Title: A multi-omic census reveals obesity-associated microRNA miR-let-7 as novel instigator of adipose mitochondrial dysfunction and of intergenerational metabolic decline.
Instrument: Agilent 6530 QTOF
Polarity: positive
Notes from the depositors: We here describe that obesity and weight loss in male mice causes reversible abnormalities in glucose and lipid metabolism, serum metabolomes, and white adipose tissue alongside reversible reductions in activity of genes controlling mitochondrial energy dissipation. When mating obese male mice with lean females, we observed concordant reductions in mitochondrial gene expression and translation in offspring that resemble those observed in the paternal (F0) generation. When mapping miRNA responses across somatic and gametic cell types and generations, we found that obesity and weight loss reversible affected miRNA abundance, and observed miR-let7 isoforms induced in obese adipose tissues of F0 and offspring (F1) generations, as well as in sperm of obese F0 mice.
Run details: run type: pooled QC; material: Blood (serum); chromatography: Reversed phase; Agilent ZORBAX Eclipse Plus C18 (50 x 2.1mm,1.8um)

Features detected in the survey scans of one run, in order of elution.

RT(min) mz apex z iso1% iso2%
1.81 330.999 1.6e3 - - -
1.81 178.972 1.5e3 - - -
1.81 212.983 1.4e3 - - -
1.81 428.084 1.2e3 - - -
1.81 307.982 1.0e3 - - -
1.81 120.063 8.8e2 - - -
1.81 217.973 8.6e2 - - -
1.82 322.106 5.3e3 1 18 14
1.82 289.972 4.3e3 - - -
1.82 393.036 2.8e3 1 25 -
1.82 303.009 2.7e3 - - -
1.82 353.019 2.2e3 - - -
1.82 119.036 2.0e3 - - -
1.82 296.995 1.9e3 - - -
1.82 337.043 1.5e3 - - -
1.82 221.996 1.4e3 - - -
1.82 312.963 1.3e3 - - -
1.82 99.508 1.1e3 - - -
1.82 436.993 9.3e2 - - -
1.82 169.051 8.9e2 - - -
1.82 255.002 5.3e3 - - -
1.82 263.022 1.1e3 1 28 -
1.83 156.981 2.9e3 - - -
1.83 211.985 1.5e3 - - -
1.83 198.093 9.8e2 - - -
1.84 441.082 1.7e3 1 28 -
1.84 207.009 1.0e3 - - -
1.84 219.131 9.5e2 - - -
1.84 351.046 8.3e2 - - -
1.84 230.024 3.9e3 - - -
1.84 90.506 2.0e3 - - -
1.84 126.019 1.3e3 - - -
1.85 188.997 3.3e3 - - -
1.85 223.990 1.2e3 - - -
1.85 146.078 8.3e2 - - -
1.85 130.084 1.1e3 - - -
1.85 167.012 1.1e3 - - -
1.85 323.053 9.0e2 - - -
1.85 232.019 8.9e2 - - -
1.85 202.085 8.5e2 - - -
1.86 169.058 5.3e3 - - -
1.86 245.161 4.9e3 - - -
1.86 129.066 2.7e3 - - -
1.86 262.127 1.6e3 - - -
1.86 184.982 1.3e3 - - -
1.86 419.315 1.1e3 - - -
1.86 154.968 8.4e2 - - -
1.86 361.137 4.2e3 1 19 -
1.86 316.135 4.0e3 - - -
1.86 102.015 2.6e3 - - -
1.86 130.007 2.4e3 - - -
1.86 348.140 1.9e3 - - -
1.86 179.990 1.4e3 - - -
1.86 110.011 1.2e3 - - -
1.86 116.978 1.0e3 - - -
1.87 154.048 4.0e3 - - -
1.87 90.055 3.9e3 - - -
1.87 195.995 1.3e3 - - -
1.87 205.126 1.0e3 - - -
1.87 128.070 8.3e2 - - -
1.87 304.105 8.3e2 - - -
1.87 162.113 2.6e3 - - -
1.87 135.002 1.1e3 - - -
1.88 119.088 1.3e3 - - -
1.88 210.111 1.0e3 - - -
1.88 365.073 1.2e3 - - -
1.88 142.958 1.1e3 - - -
1.88 156.068 9.2e2 - - -
1.89 69.034 1.5e3 - - -
1.89 380.038 9.3e2 - - -
1.89 85.030 9.1e2 - - -
1.90 113.964 3.6e3 - - -
1.90 217.988 1.7e3 - - -
1.90 134.028 1.3e3 - - -
1.90 201.001 1.1e3 - - -
1.90 105.012 8.9e2 - - -
1.90 105.054 3.5e3 - - -
1.90 182.029 1.9e3 - - -
1.90 43.018 1.7e3 - - -
1.90 243.025 1.6e3 - - -
1.90 133.927 1.2e3 - - -
1.90 139.964 1.1e3 - - -
1.90 335.117 1.1e3 - - -
1.90 309.076 1.0e3 - - -
1.90 106.051 8.4e2 - - -
1.91 61.008 4.6e3 - - -
1.91 366.061 2.4e3 1 37 -
1.91 184.029 2.0e3 - - -
1.91 185.040 1.8e3 - - -
1.91 359.088 1.7e3 - - -
1.91 285.004 1.6e3 - - -
1.91 61.037 1.6e3 - - -
1.91 231.072 1.6e3 - - -
1.91 72.938 1.5e3 - - -
1.91 204.978 1.5e3 - - -
1.91 147.023 1.3e3 - - -
1.91 395.057 1.1e3 - - -
1.91 413.123 1.1e3 - - -
1.91 120.067 9.6e2 - - -
1.91 282.031 9.4e2 - - -
1.91 241.025 5.3e3 - - -
1.91 263.071 2.0e3 - - -
1.91 164.993 1.9e3 - - -
1.91 307.082 1.1e3 - - -
1.91 183.986 8.3e2 - - -
1.92 275.048 3.6e3 - - -
1.92 203.975 1.9e3 - - -
1.92 224.129 1.4e3 - - -
1.92 258.014 8.3e2 - - -
1.92 200.087 2.5e3 - - -
1.92 216.045 1.6e3 - - -
1.92 221.025 1.4e3 - - -
1.92 441.296 8.8e2 - - -
1.92 146.072 8.5e2 - - -
1.93 175.018 3.9e3 - - -
1.93 188.050 1.6e3 - - -
1.93 224.999 1.3e3 - - -
1.93 195.993 1.0e3 - - -
1.93 133.009 9.4e2 - - -
1.93 455.088 8.7e2 - - -
1.93 60.046 8.3e2 - - -
1.93 158.080 1.9e3 - - -
1.95 154.972 9.8e2 - - -
1.95 288.072 9.3e2 - - -
1.95 141.071 8.5e2 - - -
1.96 203.052 3.7e3 - - -
1.96 419.314 1.2e3 - - -
1.96 285.176 9.2e2 - - -
1.96 448.208 3.0e3 1 31 -
1.96 216.053 2.6e3 - - -
1.96 432.238 2.3e3 - - -
1.96 549.345 1.6e3 - - -
1.96 363.121 1.6e3 - - -
1.96 470.191 1.4e3 - - -
1.96 492.171 9.8e2 - - -
1.96 234.023 9.1e2 - - -
1.97 317.120 2.1e3 - - -
1.97 301.142 1.8e3 - - -
1.97 440.229 1.5e3 - - -
1.97 366.132 1.4e3 - - -
1.97 342.169 1.2e3 - - -
1.97 134.200 1.1e3 - - -
1.97 447.205 1.0e3 - - -
1.97 329.141 9.6e2 - - -
1.97 170.055 9.3e2 - - -
1.97 87.201 9.0e2 - - -
1.97 254.007 9.0e2 - - -
1.97 232.026 3.4e3 - - -
1.97 418.249 2.5e3 - - -
1.97 353.094 2.0e3 1 38 -
1.97 504.260 1.9e3 - - -
1.97 349.109 1.2e3 - - -
1.97 221.996 1.1e3 - - -
1.97 333.161 1.0e3 - - -
1.97 151.038 8.3e2 - - -
1.98 156.043 1.7e3 - - -
1.98 220.075 1.0e3 - - -
1.98 273.044 9.2e2 - - -
1.98 265.023 9.0e2 - - -
1.98 252.633 1.0e3 - - -
1.98 223.992 9.6e2 - - -
1.98 174.959 9.3e2 - - -
1.99 267.039 1.2e3 - - -
2.00 251.065 3.0e3 - - -
2.00 144.051 1.1e3 - - -
2.00 194.115 9.0e2 - - -
2.00 113.034 3.4e3 - - -
2.00 110.013 1.1e3 - - -
2.00 340.156 8.5e2 - - -
2.01 193.097 4.2e3 - - -
2.01 251.062 2.5e3 - - -
2.01 103.037 1.1e3 - - -
2.01 428.078 3.4e3 1 20 18
2.01 117.056 1.6e3 - - -
2.01 99.044 1.4e3 - - -
2.02 110.009 1.7e3 - - -
2.02 184.985 1.3e3 - - -
2.03 142.959 1.3e3 - - -
2.03 124.086 1.1e3 - - -
2.03 156.059 9.1e2 - - -
2.03 316.137 4.9e3 - - -
2.03 223.070 3.5e3 - - -
2.03 314.133 2.5e3 1 19 -
2.03 234.132 1.7e3 - - -
2.03 223.990 1.3e3 - - -
2.03 195.995 1.1e3 - - -
2.03 201.086 1.1e3 - - -
2.03 213.980 1.0e3 - - -
2.03 139.968 8.8e2 - - -
2.04 174.955 1.4e3 - - -
2.04 174.123 1.3e3 - - -
2.04 61.038 1.1e3 - - -
2.04 135.004 9.3e2 - - -
2.04 186.075 2.1e3 - - -
2.04 196.096 1.7e3 - - -
2.04 167.014 1.5e3 - - -
2.05 694.143 1.9e3 1 50 -
2.05 716.121 1.1e3 1 73 -
2.06 136.050 4.1e3 - - -
2.06 215.014 8.4e2 - - -
2.07 943.991 3.9e3 1 21 -
2.07 274.126 2.8e3 - - -
2.07 263.076 2.4e3 - - -
2.07 127.038 2.4e3 - - -
2.07 185.040 1.6e3 - - -
2.07 442.097 1.1e3 - - -
2.07 82.019 8.6e2 - - -
2.07 313.041 4.0e3 1 12 -
2.07 273.157 1.4e3 - - -
2.07 247.047 1.3e3 - - -
2.07 188.050 1.2e3 - - -
2.07 59.057 1.1e3 - - -
2.07 203.976 1.1e3 - - -
2.08 87.045 3.9e3 - - -
2.08 329.009 2.6e3 1 19 -
2.08 335.026 2.3e3 - - -
2.08 216.046 1.6e3 - - -
2.08 445.080 1.1e3 - - -
2.08 105.054 9.6e2 - - -
2.08 245.002 9.2e2 - - -
2.08 92.519 8.3e2 - - -
2.08 200.000 3.6e3 1 22 -
2.08 149.018 3.1e3 - - -
2.08 241.025 2.1e3 - - -
2.08 320.052 1.8e3 - - -
2.08 113.963 1.6e3 - - -
2.08 262.012 1.0e3 - - -
2.08 163.062 9.4e2 - - -
2.09 273.155 1.8e3 - - -
2.09 189.006 1.3e3 - - -
2.09 322.052 2.1e3 - - -
2.09 311.050 1.7e3 - - -
2.10 289.069 2.2e3 - - -
2.10 191.022 1.4e3 - - -
2.11 574.157 1.7e3 - - -
2.11 109.074 9.1e2 - - -
2.12 243.094 4.8e3 1 17 -
2.12 173.073 9.0e2 - - -
2.12 443.127 3.8e3 - - -
2.12 511.175 1.6e3 - - -
2.12 369.014 1.5e3 - - -
2.13 159.025 2.5e3 - - -
2.13 367.151 1.0e3 - - -
2.13 107.087 8.3e2 - - -
2.13 404.128 4.0e3 - - -
2.13 277.147 1.7e3 - - -
2.13 382.145 9.9e2 - - -
2.13 119.088 9.2e2 - - -
2.13 194.120 9.1e2 - - -
2.14 537.168 2.8e3 1 30 -
2.14 575.127 2.7e3 - - -
2.14 308.046 1.8e3 - - -
2.14 194.115 1.2e3 - - -
2.14 353.040 1.1e3 - - -
2.14 409.148 1.1e3 - - -
2.14 374.168 1.1e3 - - -
2.14 183.987 8.5e2 - - -
2.14 174.034 8.4e2 - - -
2.14 408.149 5.0e3 1 19 -
2.14 389.130 1.0e3 - - -
2.14 143.959 9.2e2 - - -
2.14 222.109 8.4e2 - - -
2.16 234.132 2.6e3 - - -
2.16 223.987 1.0e3 - - -
2.17 162.111 1.4e3 - - -
2.17 130.083 9.4e2 - - -
2.17 224.127 1.5e3 - - -
2.17 151.037 1.5e3 - - -
2.18 180.991 1.2e3 - - -
2.18 146.072 1.2e3 - - -
2.18 132.225 1.1e3 - - -
2.18 197.999 1.0e3 - - -
2.19 164.075 4.7e3 - - -
2.19 144.052 1.2e3 - - -
2.19 123.056 1.0e3 - - -
2.19 419.311 1.0e3 - - -
2.19 61.038 1.3e3 - - -
2.19 140.962 9.3e2 - - -
2.20 223.994 1.1e3 - - -
2.20 174.036 8.6e2 - - -
2.20 204.122 1.7e3 - - -
2.20 326.085 1.5e3 - - -
2.20 139.968 1.3e3 - - -
2.21 154.966 1.6e3 - - -
2.21 156.052 1.4e3 - - -
2.21 326.089 1.3e3 - - -
2.21 202.029 9.1e2 - - -
2.22 156.045 1.6e3 - - -
2.22 144.055 1.2e3 - - -
2.22 149.018 3.4e3 - - -
2.22 216.045 2.0e3 - - -
2.22 154.996 1.2e3 - - -
2.22 186.977 1.0e3 - - -
2.22 128.070 9.8e2 - - -
2.22 225.000 9.4e2 - - -
2.23 203.052 2.4e3 - - -
2.23 127.038 2.0e3 - - -
2.23 147.075 1.8e3 - - -
2.23 188.051 1.7e3 - - -
2.23 189.009 1.3e3 - - -
2.23 241.026 1.1e3 - - -
2.23 221.025 8.5e2 - - -
2.23 199.995 1.3e3 - - -
2.23 168.064 1.1e3 - - -
2.24 188.047 1.3e3 - - -
2.24 186.077 1.0e3 - - -
2.24 69.034 9.1e2 - - -
2.24 159.967 8.8e2 - - -
2.24 180.992 1.0e3 - - -
2.24 144.096 8.7e2 - - -
2.25 159.062 1.5e3 - - -
2.25 142.054 8.3e2 - - -
2.25 81.521 5.0e3 - - -
2.25 85.029 1.4e3 - - -
2.25 223.990 1.3e3 - - -
2.25 205.053 9.9e2 - - -
2.25 116.071 9.4e2 - - -
2.26 240.120 1.9e3 - - -
2.26 90.009 9.9e2 - - -
2.26 193.931 8.3e2 - - -
2.27 174.956 1.5e3 - - -
2.28 178.122 1.5e3 - - -
2.28 129.057 8.9e2 - - -
2.28 101.078 1.3e3 - - -
2.28 146.074 1.1e3 - - -
2.28 129.054 1.0e3 - - -
2.29 260.149 1.3e3 - - -
2.29 171.992 1.1e3 - - -
2.29 207.985 1.4e3 - - -
2.29 181.989 1.2e3 - - -
2.29 186.077 1.2e3 - - -
2.29 107.540 9.2e2 - - -
2.30 143.959 1.1e3 - - -
2.30 441.299 9.1e2 - - -
2.30 135.101 2.8e3 - - -
2.30 157.083 1.5e3 - - -
2.30 117.089 1.4e3 - - -
2.31 90.007 1.4e3 - - -
2.31 386.128 9.3e2 - - -
2.32 370.158 4.6e3 - - -
2.32 243.133 3.8e3 - - -
2.32 204.123 1.3e3 - - -
2.32 128.070 1.2e3 - - -
2.32 330.166 1.0e3 - - -
2.32 154.969 1.8e3 - - -
2.32 186.074 1.1e3 - - -
2.33 464.080 3.5e3 1 20 -
2.33 203.074 2.2e3 - - -
2.34 221.092 4.8e3 - - -
2.34 184.986 1.7e3 - - -
2.34 223.987 1.3e3 - - -
2.34 199.990 9.8e2 - - -
2.34 197.998 9.7e2 - - -
2.34 236.940 8.4e2 - - -
2.34 144.100 1.8e3 - - -
2.34 142.960 1.6e3 - - -
2.34 184.060 1.4e3 - - -
2.34 222.101 1.0e3 - - -
2.35 88.509 1.0e3 - - -
2.35 102.126 9.2e2 - - -
2.35 274.125 3.5e3 - - -
2.35 441.294 9.0e2 - - -
2.36 175.019 1.8e3 - - -
2.36 266.025 8.6e2 - - -
2.37 149.019 3.7e3 - - -
2.37 233.060 3.1e3 - - -
2.37 224.998 1.5e3 - - -
2.37 266.029 1.3e3 - - -
2.38 216.045 2.8e3 - - -
2.38 188.050 2.8e3 - - -
2.38 262.012 1.2e3 - - -
2.38 149.986 1.2e3 - - -
2.38 184.027 8.8e2 - - -
2.38 226.959 8.4e2 - - -
2.38 243.011 8.3e2 - - -
2.38 199.997 1.4e3 - - -
2.38 189.008 1.3e3 - - -
2.39 136.050 3.9e3 - - -
2.39 147.108 9.7e2 - - -
2.39 262.164 1.3e3 - - -
2.39 194.119 1.3e3 - - -
2.39 204.122 1.2e3 - - -
2.40 419.314 1.2e3 - - -
2.40 123.054 8.8e2 - - -
2.40 349.108 1.0e3 - - -
2.40 90.008 9.4e2 - - -
2.40 171.995 8.7e2 - - -
2.41 186.077 1.0e3 - - -
2.42 160.078 2.2e3 - - -
2.42 224.127 1.6e3 - - -
2.43 60.046 1.0e3 - - -
2.43 199.990 8.3e2 - - -
2.44 144.036 1.5e3 - - -
2.44 123.056 9.9e2 - - -
2.45 124.086 1.7e3 - - -
2.45 116.069 1.2e3 - - -
2.45 259.126 3.3e3 - - -
2.45 182.081 1.1e3 - - -
2.45 98.078 1.0e3 - - -
2.45 156.975 8.4e2 - - -
